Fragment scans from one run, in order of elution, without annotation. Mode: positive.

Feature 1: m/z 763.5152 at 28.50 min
very strong, 60-100%: 716.9022 719.2328 745.1307 763.5110. strong, 25-60%: 325.3927 417.0628 467.0683 472.3026 485.3107 582.7898 594.2906 635.6230 646.9456 663.7411 688.2271 718.4169 731.6256 735.5637 745.7400. medium, 5-25%: 349.1349 372.2601 407.2045 419.0820 503.3943 510.7590 547.4133 645.2495 701.2494.

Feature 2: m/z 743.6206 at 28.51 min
very strong, 60-100%: 725.3146. strong, 25-60%: 685.2042. medium, 5-25%: 308.1264 415.1881 455.1748 459.5637 473.3631 479.5255 489.4781 550.1840 570.5330 607.4869 623.7184 638.3377 656.5071 658.1803 672.9036 684.2084 696.6762 697.3224 698.3958 699.3746 700.0165 707.5576 714.9609 716.1299 726.3884 727.5807.

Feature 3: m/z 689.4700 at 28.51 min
very strong, 60-100%: 671.3358. strong, 25-60%: 645.2160 672.0830. medium, 5-25%: 277.2744 314.9857 319.0281 367.0249 375.2847 377.2195 443.1450 448.4257 495.0431 501.3841 514.1479 531.4938 533.6292 543.4102 560.7648 562.5704 585.8727 588.7186 591.3320 629.5704 631.5070 643.1158 646.3899 659.5831 670.4964.

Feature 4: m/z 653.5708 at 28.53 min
very strong, 60-100%: 383.2687 636.3020. strong, 25-60%: 401.3421 610.2225 637.0851. medium, 5-25%: 200.9737 242.2442 278.3103 329.1025 330.8023 337.0094 340.1382 369.3667 375.2112 383.9260 389.2682 402.2420 406.8693 473.2768 527.3665 595.4340 608.6116 611.1123 618.3652 619.3831 624.1932 626.5960 627.2217.

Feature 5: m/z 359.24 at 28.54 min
very strong, 60-100%: 341.1594 342.1217. strong, 25-60%: 315.1604. medium, 5-25%: 256.1599 260.1376 272.2639 278.0746 286.0960 287.0172 295.2215 296.2471 297.0363 299.0931 300.1930 301.2270 313.1919 314.1320 316.1777 317.1329 318.2812 323.2286 324.0620 327.1564 329.1157 330.2074 331.1871 332.1612 340.2567.

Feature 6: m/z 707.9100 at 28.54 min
very strong, 60-100%: 663.3348 689.2031 690.0094. strong, 25-60%: 346.1497 671.3541 677.1274. medium, 5-25%: 329.1814 336.9746 349.1781 366.4074 373.0786 397.2656 432.7038 451.2721 491.3921 531.3318 547.2940 565.1657 572.0060 578.4667 587.6271 603.3955 606.7105 607.7075 608.4037 648.3483 664.1808 678.9157.

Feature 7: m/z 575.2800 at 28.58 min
very strong, 60-100%: 455.3617. strong, 25-60%: 495.2855. medium, 5-25%: 456.3953 557.2473. weak, 0-5%: 239.0451 373.1943 411.3267 454.8091 471.4826 472.3800 487.1400 491.2982 496.3226 513.4963 514.4737 515.3113 516.3688 528.9802 529.8842 531.0429 532.1707 533.5212 538.9327 543.3524 544.1489 547.2819 556.4054 558.2234.

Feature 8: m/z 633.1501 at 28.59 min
very strong, 60-100%: 614.3247 615.2168. strong, 25-60%: 589.3401. medium, 5-25%: 345.0724 369.2211 377.1310 439.1892 446.2399 458.2924 489.4991 500.3022 520.5349 551.1082 564.9579 572.3395 573.2927 574.4002 575.3126 576.5665 585.0705 585.9256 586.7151 587.4105 588.3596 591.2656 597.0601 604.3777 605.4846.

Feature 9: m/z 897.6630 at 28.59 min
very strong, 60-100%: 466.1038 485.3416 489.3105 614.3060 640.4941 709.5553 721.0559 771.8530 879.1270. strong, 25-60%: 491.2321 542.1418 547.1494 556.9060 592.6385 653.7817 683.0859 707.5736 761.0803 809.3986 812.1806 820.6807 852.9794 859.8112.

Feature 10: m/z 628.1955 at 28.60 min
very strong, 60-100%: 375.2207 609.3833 610.4675. strong, 25-60%: 355.0171 370.9511 374.3372 592.1109. medium, 5-25%: 223.1543 237.7807 298.3077 347.1071 392.0318 414.1194 415.4281 436.2210 455.1531 470.1948 507.1978 518.6161 560.2181 569.3266 571.3002 582.2034 584.3029 585.3047 592.8934 600.1305 611.3360.

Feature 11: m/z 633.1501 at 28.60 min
very strong, 60-100%: 615.2544 616.1769. strong, 25-60%: 415.1807 472.9483 566.0734 573.3357 574.3587 587.7054 589.4034. medium, 5-25%: 281.9897 339.0727 359.2915 370.0524 391.0979 487.5374 488.2470 508.1014 519.3710 549.6028 564.2908 571.1866 575.2715 590.4131 597.2665 598.1194 604.2065 605.1795 606.5450.

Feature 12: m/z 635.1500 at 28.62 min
very strong, 60-100%: 498.6647 616.3331 617.1191 617.7349. strong, 25-60%: 287.2800 491.2517 553.2652 560.4402 566.5273 573.3249 575.1941 578.8417 588.8873 589.8912 591.4573 599.5125 626.8121. medium, 5-25%: 316.2614 317.0609 373.3778 433.0681 503.1095 535.2607 537.5245 555.0970 587.5046 592.3459 607.6097.

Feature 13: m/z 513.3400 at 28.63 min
very strong, 60-100%: 495.2367. strong, 25-60%: 469.1935 496.0236. medium, 5-25%: 351.3503 371.1803 381.6878 385.1615 386.2264 410.0422 438.4464 442.2636 445.2367 451.1501 453.3819 454.3693 456.4972 465.2874 466.3177 467.0531 470.2213 471.1302 477.9302 481.0003 484.2433 485.3192 496.6038. weak, 0-5%: 409.4049 482.2341.

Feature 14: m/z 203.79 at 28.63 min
very strong, 60-100%: 161.9929 186.0433. strong, 25-60%: 125.9470 161.0175 163.0223 175.1195 176.0236 185.0644 186.9916 188.0729. medium, 5-25%: 109.9335 120.1056 120.9049 122.0710 131.9398 133.9895 137.9882 145.0549 145.9640 147.0410 148.0392 149.0755 158.0897 159.0477 159.9709 167.8888 174.1376 189.0491.

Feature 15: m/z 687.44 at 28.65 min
very strong, 60-100%: 669.5420. strong, 25-60%: 668.3157 668.8763. medium, 5-25%: 349.2274 357.1005 363.1590 377.1782 390.9844 397.2932 399.0439 541.8536 543.7269 553.4661 563.4612 572.6982 577.2926 591.2380 607.2368 623.4645 627.5322 628.3323 640.6576 641.2269 642.3209 643.1573 644.2945 651.3102 655.3318.

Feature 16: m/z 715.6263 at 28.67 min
very strong, 60-100%: 697.3245. strong, 25-60%: 648.0082 655.4056 657.4692 698.2325. medium, 5-25%: 294.3384 361.0553 374.0072 383.9416 391.1934 409.0139 419.0927 475.7421 536.3920 555.3826 569.3289 578.7870 588.7863 617.4311 623.8804 627.4001 633.2104 647.0333 652.0481 670.1513 673.2840 683.6147 685.1647.

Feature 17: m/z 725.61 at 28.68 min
very strong, 60-100%: 430.9786. strong, 25-60%: 449.1744. medium, 5-25%: 247.1912 360.3918 369.1091 395.3177 447.1605 526.0137 562.2789 588.9376 591.2214 593.1375 595.6245 623.4166 639.0826 651.2916 664.2856 666.0742 666.6481 668.2167 678.8793 681.3682 689.1974 695.1138 706.8634 707.4179 708.0788 714.2391.

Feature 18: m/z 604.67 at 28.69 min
very strong, 60-100%: 586.3671 587.3334. strong, 25-60%: 543.3771 559.1835 568.4491 577.4851. medium, 5-25%: 274.1947 275.0735 353.1977 389.0768 389.9846 430.2539 431.2495 445.2714 447.0255 459.2780 461.1438 537.0807 546.0779 558.6832 560.1615 560.9831 561.5176 562.9827 567.0837 571.7902 576.2145 582.5293.

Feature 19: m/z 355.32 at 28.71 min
very strong, 60-100%: 313.2312 314.1597. strong, 25-60%: 331.1469. medium, 5-25%: 295.0939 296.1307 332.0403 337.0641. weak, 0-5%: 110.9995 128.9965 297.1235 309.1728 311.1775 312.1342 327.2042 338.1436.

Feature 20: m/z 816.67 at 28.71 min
very strong, 60-100%: 758.3741. strong, 25-60%: 798.3329. medium, 5-25%: 314.2934 354.3386 356.1357 365.2466 388.2231 410.0094 411.8086 433.1006 455.1726 469.2633 519.2587 536.1707 574.0629 590.4470 592.3214 648.5703 679.8934 726.4851 736.3010 738.5975 748.5419 752.3776 770.3040 771.4872 774.3821 800.6288.

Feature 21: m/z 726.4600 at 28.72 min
very strong, 60-100%: 431.1088. medium, 5-25%: 218.9503 322.2150 335.2228 411.0777 413.1427 416.1207 432.2239 445.4333 448.9845 473.1784 478.0891 491.4059 666.1680 682.1672 690.2084 707.9277 708.5593 709.4726. weak, 0-5%: 220.8821 405.2171 408.2932 427.7010 552.3378 554.4060 652.3356 683.1868 684.0225.

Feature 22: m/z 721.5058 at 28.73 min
very strong, 60-100%: 649.5466 675.0742 677.2965 703.5042. strong, 25-60%: 309.3454 329.2144 373.3205 443.9836 484.4499 493.2438 534.3035 557.2542 561.4506 575.2686 576.1755 601.4416 605.3018 611.2596 623.7373 635.2581 640.9968 659.2904 672.1462 675.6363 678.3631 685.0555 693.1418 713.1432.

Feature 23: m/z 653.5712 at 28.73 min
very strong, 60-100%: 653.5795. medium, 5-25%: 383.2263 473.4294 635.2006 636.2801. weak, 0-5%: 201.0770 215.2034 315.3072 317.3789 341.3483 369.2070 371.3559 384.3473 389.3475 406.8280 459.3371 485.2234 498.7804 507.3760 508.1989 525.9749 540.0258 589.6766 606.7056 608.6801 609.5295 610.4904 611.2944.

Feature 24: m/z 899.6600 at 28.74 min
very strong, 60-100%: 569.2913 587.3005 642.9957 853.4401. strong, 25-60%: 456.1249 469.1493 473.7461 497.2627 536.3053 559.3840 588.1408 605.0448 611.3658 640.4160 730.2630 737.2175 741.5194 763.8407 769.2319 792.4272 819.3449 827.4740 834.4277 840.5097 854.4944 862.1009 863.6427 881.4523.

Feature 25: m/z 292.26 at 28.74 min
very strong, 60-100%: 219.1584. strong, 25-60%: 274.1643. medium, 5-25%: 232.1657 234.1740 245.9986 247.1182 248.0663 256.2292 264.1246 275.1041. weak, 0-5%: 178.1461 190.0029 204.1151 206.0549 207.0310 214.2022 218.0430 220.0269 222.1450 231.0336 233.2135 236.1777 249.0623 250.1499 250.9759 260.0272 265.0465 276.1928.

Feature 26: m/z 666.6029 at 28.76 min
very strong, 60-100%: 610.4269 625.1804 648.2910 649.0976. strong, 25-60%: 354.0191 498.4967 505.0097 602.3204 605.2770 607.0678 609.0876 620.9589 622.0065 623.2228 623.8120 637.2778. medium, 5-25%: 230.1783 361.1929 516.2241 553.1946 554.3845 557.1159 582.2283 603.0325 609.9196 630.6533 631.5416 647.5444.

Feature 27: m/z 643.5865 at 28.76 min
very strong, 60-100%: 625.3130. strong, 25-60%: 626.3300. medium, 5-25%: 241.2813 285.0629 291.2122 305.2404 312.8667 349.0036 377.2166 386.2396 445.3474 491.2485 497.1837 514.8273 517.1831 547.3337 556.5189 561.1061 571.2612 575.2179 585.3594 596.9860 599.2430 600.3901 607.1339 608.2717 611.0701 615.1646.

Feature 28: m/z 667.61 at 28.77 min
very strong, 60-100%: 649.3548. strong, 25-60%: 409.1179 599.0893 603.3758 621.1047 623.3551 638.4645 650.3488. medium, 5-25%: 371.0488 391.0504 405.3335 464.1042 486.2819 488.4398 539.2265 542.4225 551.4407 555.1503 582.1779 609.1680 620.2782 622.2726 624.2719 632.5023 633.5634 635.4074 640.4351 645.0036.

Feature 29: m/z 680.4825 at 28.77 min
very strong, 60-100%: 663.3015. strong, 25-60%: 636.1008 651.0303. medium, 5-25%: 226.1675 313.1921 348.1910 395.3307 412.9543 437.4040 444.5243 476.2789 491.2542 498.3238 504.1714 505.2768 524.2109 574.5924 581.5244 607.3463 612.8707 616.8600 619.7725 633.8415 639.3397 644.1553 661.6083 662.3643 670.7050.

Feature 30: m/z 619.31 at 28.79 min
very strong, 60-100%: 499.3586. medium, 5-25%: 500.3139 539.3068 601.1464. weak, 0-5%: 285.1931 337.3624 363.0427 419.4366 455.3405 457.0715 473.2256 515.2163 532.4456 540.1955 551.0561 561.0318 573.1658 574.1132 575.3080 576.1897 579.3825 582.8028 600.4079 609.5022.

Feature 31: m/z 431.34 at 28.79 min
very strong, 60-100%: 413.2549. strong, 25-60%: 414.1765. medium, 5-25%: 359.1165 362.8206 371.2748 385.0274 387.1441 388.0722 403.2567. weak, 0-5%: 285.2021 286.1280 294.8523 314.6689 327.0705 343.1527 357.1898 369.1003 370.1838 370.7725 372.0951 373.2042 385.9391 389.2249 395.3148 401.2159 404.1915 415.1051 417.2170.

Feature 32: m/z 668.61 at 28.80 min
very strong, 60-100%: 608.3856 613.3824 625.2065 650.0818 650.6656 651.5051. strong, 25-60%: 236.1649 338.1053 344.1313 355.1346 362.2401 399.0785 411.3097 464.2336 492.1779 493.2371 524.6077 532.8558 539.3235 541.3322 582.2350 600.7634 610.3806 611.5436 622.4785 624.2558 627.2939 641.4240.

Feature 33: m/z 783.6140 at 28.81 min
very strong, 60-100%: 765.4974. strong, 25-60%: 657.2693 747.5734 755.3564. medium, 5-25%: 264.0752 288.9965 394.8445 485.3453 499.1611 525.4095 578.6908 608.5906 611.5579 636.1824 636.9981 639.5064 647.0095 675.3775 680.8529 685.4004 689.3190 702.1802 730.4710 736.8552 739.4702 761.4252 764.8516 766.1935.

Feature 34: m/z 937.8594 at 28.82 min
very strong, 60-100%: 473.3626 605.4711 720.3958 893.3137 919.1412. strong, 25-60%: 407.0808 417.2452 463.2364 493.1508 512.2352 520.9162 564.1619 566.9846 599.3970 621.3560 712.5630 863.6356 891.3188 909.4310.

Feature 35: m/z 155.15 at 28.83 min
very strong, 60-100%: 72.9347. medium, 5-25%: 112.9448. weak, 0-5%: 108.8672 109.9282 111.1039 125.1302 127.0312 137.0166 137.9998.

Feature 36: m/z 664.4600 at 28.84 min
very strong, 60-100%: 608.2230. strong, 25-60%: 551.2130 552.1871 607.2836. weak, 0-5%: 358.9681 387.3179 406.2804 407.1580 432.8769 474.3215 489.3812 495.0251 496.3058 521.2572 537.3914 543.2766 550.5551 585.8534 604.0476 604.7948 619.5099 620.3448 621.3826 635.1594 636.4755 646.3175 647.3235.

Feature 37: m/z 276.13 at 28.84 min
very strong, 60-100%: 258.1429. strong, 25-60%: 232.0818 248.0844. medium, 5-25%: 176.0137 187.9990 189.0359 190.0160 190.9494 201.9070 204.0601 205.1823 214.1954 216.0627 217.0874 218.1095 219.2727 220.1029 228.0502 230.0748 231.0995 233.0798 234.2047 240.1299 244.0130 245.9144 257.1298 259.0576 261.0999.

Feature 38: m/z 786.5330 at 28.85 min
very strong, 60-100%: 663.3178. medium, 5-25%: 427.0595 468.2599 483.2596 607.2476 662.8146 668.3906 684.1165 742.3199 744.7329 750.3688 767.7728 768.5681. weak, 0-5%: 418.1521 489.4121 506.1796 514.6183 537.0062 550.3053 622.4280 625.1605 639.3553 650.0804 670.3278 699.8257 726.7327 762.5345 769.2841.

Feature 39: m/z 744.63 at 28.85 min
very strong, 60-100%: 726.5070. strong, 25-60%: 355.3058 402.0575 480.2206 526.3387 659.2578 677.0177 686.4440 708.5319 716.3793 726.0057 727.4400 744.6233. medium, 5-25%: 367.1951 370.2466 373.1799 393.4413 394.0964 398.2713 415.1376 490.2239 555.3980 587.2993 653.5089 660.4608 665.1870 698.0101 715.3270.

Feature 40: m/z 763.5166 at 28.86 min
very strong, 60-100%: 717.2793 719.3807 745.4660. strong, 25-60%: 380.9413 414.2263 441.3313 447.2587 474.3117 565.3719 586.9667 681.2521 716.6733 733.1640 747.5153. medium, 5-25%: 371.3690 386.2383 389.1684 398.4892 428.2352 464.9309 492.3224 509.5335 559.5765 590.1252 635.4285 735.0261 736.3892 746.2385.

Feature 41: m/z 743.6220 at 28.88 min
very strong, 60-100%: 725.3986. medium, 5-25%: 332.2260 396.2768 429.2445 445.2175 487.3806 491.5433 499.8500 508.9999 533.5640 552.0240 586.2371 590.5457 597.2853 662.2229 663.5381 667.3928 675.1194 685.4424 689.2883 697.0727 699.0464 699.5553 706.8168 711.1680 715.8648 726.2180 727.2741.

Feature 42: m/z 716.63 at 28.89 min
very strong, 60-100%: 575.4792. strong, 25-60%: 670.1843 671.0563 672.2744 674.6497 698.1512. medium, 5-25%: 288.0982 300.0872 369.2124 392.2581 401.2116 423.1423 451.4013 463.9455 536.1321 547.3325 574.1493 584.4621 598.0434 635.0508 642.4949 649.0547 654.3582 655.1432 657.2526 679.4881 681.1003 687.4202.

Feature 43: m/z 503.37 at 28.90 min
very strong, 60-100%: 485.1747 487.2415. strong, 25-60%: 459.3078 486.2385. medium, 5-25%: 192.9465 245.2220 273.0517 281.1772 298.2717 332.3404 343.2124 357.1568 367.0547 375.0968 418.1650 421.2698 425.0917 441.2903 443.2238 444.2211 445.3402 457.1728 458.2523 460.1933 461.2908 467.1526 475.2112 476.1392.

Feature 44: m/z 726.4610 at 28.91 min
very strong, 60-100%: 432.1559. strong, 25-60%: 431.2691 450.2484 451.1244 658.9500 684.5920 709.3130. medium, 5-25%: 256.2211 282.2023 337.1454 341.1454 349.3082 357.2176 402.4268 430.7596 432.9371 444.1865 474.0235 549.4651 590.8243 591.3744 612.6671 645.2019 657.5760 667.4424 691.3272 708.7398 710.0803.

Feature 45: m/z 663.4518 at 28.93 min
very strong, 60-100%: 607.2751. strong, 25-60%: 551.1387. medium, 5-25%: 543.4080. weak, 0-5%: 407.1903 475.5153 495.1820 505.4460 544.4218 551.7014 594.8765 606.7369 619.3847 620.1197 644.4106 645.2152 646.2172.

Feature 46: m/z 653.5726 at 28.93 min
very strong, 60-100%: 636.2181. strong, 25-60%: 383.1880 384.1047 401.0198 610.2188 611.2109. medium, 5-25%: 201.0086 205.0785 215.1337 284.1264 301.1141 305.0751 370.0551 372.6636 401.6831 435.4012 480.0447 526.9174 539.0251 564.3956 574.2499 586.8494 597.1583 607.5875 624.0054 627.3679 640.3629 645.5293.

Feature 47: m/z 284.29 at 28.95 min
very strong, 60-100%: 266.1476. strong, 25-60%: 101.9111 242.1248 256.1964 267.1224. medium, 5-25%: 87.8937 94.9460 116.0782 158.0646 172.1635 186.1198 199.0211 200.1725 202.0915 210.0058 214.0824 224.0609 225.0743 226.0608 228.1495 238.2227 239.1248 240.0858 241.0780 243.2254 248.1674 252.0508 257.2179.

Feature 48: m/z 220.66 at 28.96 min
very strong, 60-100%: 203.0844. strong, 25-60%: 179.0178 202.0403 204.0634. medium, 5-25%: 135.9669 149.1255 151.0860 160.1306 160.9899 161.9849 162.9919 164.0665 174.0796 174.9137 176.0372 177.0227 178.1081 180.1458 191.1390 192.1711 193.1162 205.0832. weak, 0-5%: 137.0037 138.0656 148.0927 150.0498 164.9403 190.1479.

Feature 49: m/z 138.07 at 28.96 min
very strong, 60-100%: 96.9316. strong, 25-60%: 96.0522 109.9165 110.9527 119.9805 120.9608. medium, 5-25%: 55.9613 68.9036 95.1124 108.9232 121.9920 123.9174 131.0144. weak, 0-5%: 70.0575 81.9369 82.9044 94.0702 126.0467.

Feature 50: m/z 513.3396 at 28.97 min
very strong, 60-100%: 469.2193 495.2041 496.3474. strong, 25-60%: 453.2613. medium, 5-25%: 288.9349 311.2347 325.2820 353.1485 385.2809 387.4627 388.2008 410.1853 414.3502 425.0679 428.2684 439.4187 444.8953 449.3340 451.4187 454.1940 455.3612 466.6718 467.2544 470.2003 473.8787 476.8371 478.0889 485.1712.

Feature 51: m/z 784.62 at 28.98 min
very strong, 60-100%: 766.7469. strong, 25-60%: 666.4067 668.3894 738.0198 765.5680 766.1962. medium, 5-25%: 354.0904 383.0329 452.4160 473.3426 496.3307 515.7451 537.1357 539.2215 576.3342 580.0564 596.2028 625.3426 642.2681 663.4131 666.9272 710.3017 718.2601 724.8550 741.1263 746.7714 748.4739 756.6236.

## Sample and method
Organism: Spheciospongia vesparium
Instrument: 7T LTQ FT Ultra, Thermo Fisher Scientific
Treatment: inhalant reef water
Setting: near-shore hard bottom reef
Method: reverse phase LC, positive ESI, FT-ICR
Material: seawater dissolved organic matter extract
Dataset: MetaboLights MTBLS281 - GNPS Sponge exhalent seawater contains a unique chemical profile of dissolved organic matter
